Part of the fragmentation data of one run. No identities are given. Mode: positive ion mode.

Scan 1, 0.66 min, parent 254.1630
<pre>
(98.0587 0.10)
(120.0782 0.03)
(122.0959 0.05)
(125.0723 0.09)
(167.1186 0.17)
(194.1313 0.09)
(195.1142 1.00)
(196.1182 0.16)
(254.1619 0.13)
</pre>

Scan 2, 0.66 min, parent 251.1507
<pre>
(84.0860 0.07)
(98.0622 0.09)
(110.0705 0.12)
(111.0759 0.07)
(122.0981 0.11)
(130.0701 0.07)
(167.1168 0.26)
(178.1247 0.17)
(195.1124 1.00)
(234.9631 0.12)
</pre>

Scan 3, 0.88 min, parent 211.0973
<pre>
(69.0563 0.22)
(83.0601 0.15)
(119.0601 0.18)
(120.0777 0.17)
(143.0715 0.16)
(168.0658 1.00)
(179.0780 0.17)
(182.0844 0.16)
(183.0948 0.14)
(196.0567 0.17)
</pre>

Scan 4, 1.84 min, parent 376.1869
<pre>
(70.0665 0.25)
(136.0740 0.21)
(153.1005 0.33)
(181.0959 0.32)
(201.1280 0.22)
(229.1555 0.54)
(239.1373 0.70)
(294.1737 0.22)
(312.1938 1.00)
(313.1939 0.29)
</pre>

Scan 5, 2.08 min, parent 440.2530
<pre>
(167.0825 0.20)
(184.1091 0.15)
(195.0755 0.16)
(196.0609 0.25)
(211.1442 0.17)
(212.1032 1.00)
(213.0928 0.36)
(229.1511 0.25)
(230.1161 0.20)
(310.1382 0.17)
</pre>

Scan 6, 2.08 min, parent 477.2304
<pre>
(136.0694 0.23)
(150.0657 0.14)
(151.0642 0.42)
(157.0966 0.39)
(168.0639 0.15)
(214.0587 0.21)
(229.1523 1.00)
(249.0873 0.46)
(265.1101 0.22)
(378.1430 0.26)
</pre>

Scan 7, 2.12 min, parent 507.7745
<pre>
(155.0937 0.25)
(199.1110 0.26)
(217.1196 1.00)
(218.1234 0.41)
(248.1115 0.27)
(266.1189 0.29)
(314.1684 0.53)
(346.1476 0.36)
(363.1805 0.33)
(474.2112 0.44)
</pre>

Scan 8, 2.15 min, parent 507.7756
<pre>
(155.0876 0.29)
(191.0838 0.33)
(217.1191 1.00)
(237.1141 0.25)
(266.1248 0.30)
(286.1431 0.26)
(314.1695 0.85)
(345.1662 0.33)
(363.1771 0.54)
(474.2117 0.38)
</pre>

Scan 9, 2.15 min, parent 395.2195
<pre>
(70.0637 0.34)
(110.0727 0.60)
(120.0780 0.25)
(155.0924 0.83)
(217.1159 0.76)
(221.1034 0.35)
(245.1171 0.25)
(249.0993 0.36)
(266.1244 1.00)
(296.1602 0.29)
</pre>

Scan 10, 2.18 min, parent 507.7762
<pre>
(155.0928 0.20)
(191.0816 0.25)
(217.1191 1.00)
(266.1260 0.45)
(314.1710 0.58)
(328.1878 0.21)
(345.1643 0.23)
(346.1499 0.28)
(363.1803 0.30)
(474.2126 0.18)
</pre>

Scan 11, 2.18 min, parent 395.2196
<pre>
(110.0712 0.73)
(155.0945 0.62)
(217.1200 0.32)
(221.1081 0.24)
(249.0995 0.26)
(266.1247 1.00)
(267.1299 0.19)
(314.1672 0.20)
(317.1756 0.15)
(363.1865 0.21)
</pre>

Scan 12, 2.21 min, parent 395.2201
<pre>
(70.0665 0.19)
(110.0721 1.00)
(155.0917 0.62)
(217.1221 0.35)
(218.1193 0.16)
(221.1018 0.15)
(249.0988 0.42)
(266.1235 0.90)
(267.1336 0.16)
(339.2043 0.14)
</pre>

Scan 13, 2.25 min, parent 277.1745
<pre>
(70.0658 0.55)
(84.0444 0.34)
(86.0949 0.33)
(147.0756 0.29)
(169.1353 0.52)
(183.1491 0.99)
(194.1356 0.20)
(211.1408 1.00)
(227.1022 0.36)
(244.1211 0.21)
</pre>

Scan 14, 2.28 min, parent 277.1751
<pre>
(70.0645 0.92)
(84.0409 0.36)
(86.0947 0.35)
(98.0584 0.28)
(130.0524 0.26)
(169.1397 0.45)
(183.1484 1.00)
(211.1472 0.41)
(227.1023 0.53)
(244.1304 0.26)
</pre>

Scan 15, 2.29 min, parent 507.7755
<pre>
(70.0656 0.46)
(155.0955 0.34)
(217.1214 0.68)
(218.1223 0.49)
(223.1222 0.36)
(266.1228 0.43)
(314.1740 1.00)
(346.1545 0.38)
(363.1720 0.57)
(491.2339 0.53)
</pre>

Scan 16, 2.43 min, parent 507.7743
<pre>
(213.1243 0.20)
(217.1171 1.00)
(223.1165 0.23)
(266.1268 0.52)
(314.1716 0.41)
(328.1706 0.31)
(345.1719 0.30)
(346.1533 0.35)
(363.1811 0.29)
(474.2072 0.37)
</pre>

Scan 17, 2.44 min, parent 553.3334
<pre>
(183.1492 0.22)
(211.1418 0.32)
(212.1001 0.33)
(229.1563 1.00)
(230.1477 0.23)
(244.1282 0.19)
(309.1462 0.22)
(325.1850 0.21)
(440.2535 0.36)
(553.3340 0.20)
</pre>

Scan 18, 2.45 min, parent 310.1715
<pre>
(70.0649 0.36)
(104.0518 0.22)
(120.0816 0.41)
(130.0874 0.16)
(147.1125 0.68)
(217.1321 0.34)
(226.1582 0.15)
(227.1442 0.17)
(244.1672 1.00)
(300.1722 0.28)
</pre>

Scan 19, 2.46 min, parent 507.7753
<pre>
(110.0741 0.29)
(213.1288 0.27)
(217.1206 1.00)
(237.1177 0.29)
(266.1232 0.40)
(314.1688 0.55)
(363.1782 0.26)
(473.2187 0.26)
(474.2038 0.31)
(491.2423 0.30)
</pre>

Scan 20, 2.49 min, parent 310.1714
<pre>
(70.0657 0.23)
(84.0791 0.25)
(104.0525 0.20)
(120.0808 0.57)
(130.0866 0.36)
(147.1132 0.76)
(217.1346 0.72)
(244.1676 1.00)
(245.1625 0.14)
(300.1710 0.21)
</pre>

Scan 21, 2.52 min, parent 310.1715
<pre>
(70.0640 0.25)
(84.0787 0.26)
(104.0514 0.17)
(120.0811 0.57)
(147.1143 0.34)
(217.1377 0.38)
(226.1580 0.21)
(244.1660 1.00)
(245.1614 0.19)
(300.1716 0.15)
</pre>

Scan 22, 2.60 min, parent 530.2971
<pre>
(70.0676 0.15)
(127.0916 0.11)
(155.0821 0.35)
(217.1394 0.10)
(229.1539 1.00)
(284.1363 0.14)
(286.1717 0.11)
(296.1489 0.10)
(302.1499 0.08)
(383.2293 0.11)
</pre>

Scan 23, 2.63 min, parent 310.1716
<pre>
(70.0661 0.34)
(84.0800 0.29)
(93.0691 0.14)
(120.0795 0.38)
(129.0981 0.18)
(147.1121 0.27)
(217.1323 0.45)
(226.1632 0.12)
(237.1415 0.12)
(244.1660 1.00)
</pre>

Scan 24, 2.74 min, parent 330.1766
<pre>
(70.0661 0.25)
(84.0463 0.32)
(120.0824 0.36)
(141.1007 0.48)
(152.0858 0.17)
(169.0959 0.97)
(217.1350 1.00)
(227.1026 0.19)
(270.1631 0.25)
(298.1625 0.18)
</pre>

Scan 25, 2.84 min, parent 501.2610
<pre>
(155.0794 0.24)
(183.1000 0.19)
(184.0751 0.32)
(213.0863 0.25)
(229.0930 1.00)
(230.1136 0.66)
(245.1294 0.18)
(261.1218 0.17)
(337.2292 0.36)
(365.2059 0.16)
</pre>

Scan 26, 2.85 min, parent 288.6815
<pre>
(70.0653 0.17)
(95.0595 0.09)
(110.0724 1.00)
(116.0717 0.10)
(178.1313 0.66)
(179.1382 0.11)
(223.1532 0.55)
(224.1568 0.14)
(225.1645 0.09)
(251.1471 0.16)
</pre>

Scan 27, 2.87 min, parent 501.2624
<pre>
(70.0635 0.20)
(155.0824 0.28)
(183.1494 0.38)
(213.0839 0.19)
(217.1363 0.18)
(230.1129 1.00)
(233.1280 0.17)
(245.1283 0.30)
(261.1225 0.30)
(337.2227 0.49)
</pre>

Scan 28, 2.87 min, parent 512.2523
<pre>
(70.0665 0.52)
(136.0759 1.00)
(213.0870 0.32)
(217.1326 0.94)
(230.1088 0.43)
(233.1279 0.25)
(309.1539 0.27)
(337.2141 0.33)
(359.2029 0.66)
(502.2619 0.40)
</pre>

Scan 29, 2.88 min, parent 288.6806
<pre>
(93.0444 0.08)
(95.0595 0.10)
(110.0712 1.00)
(116.0729 0.21)
(119.0604 0.07)
(151.1185 0.12)
(178.1333 0.42)
(179.1382 0.20)
(223.1558 0.50)
(251.1494 0.22)
</pre>

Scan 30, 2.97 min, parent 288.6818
<pre>
(70.0654 0.06)
(95.0608 0.08)
(110.0719 1.00)
(111.0757 0.09)
(116.0704 0.19)
(178.1316 0.36)
(179.1297 0.06)
(223.1559 0.33)
(224.1613 0.11)
(251.1511 0.11)
</pre>

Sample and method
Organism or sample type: Pseudomonas aeruginosa
MS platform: microTOF LC
Strain: PA14
Genotype: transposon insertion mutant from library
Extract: ethyl acetate/methanol
Dataset: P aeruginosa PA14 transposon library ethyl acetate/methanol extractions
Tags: proteomics
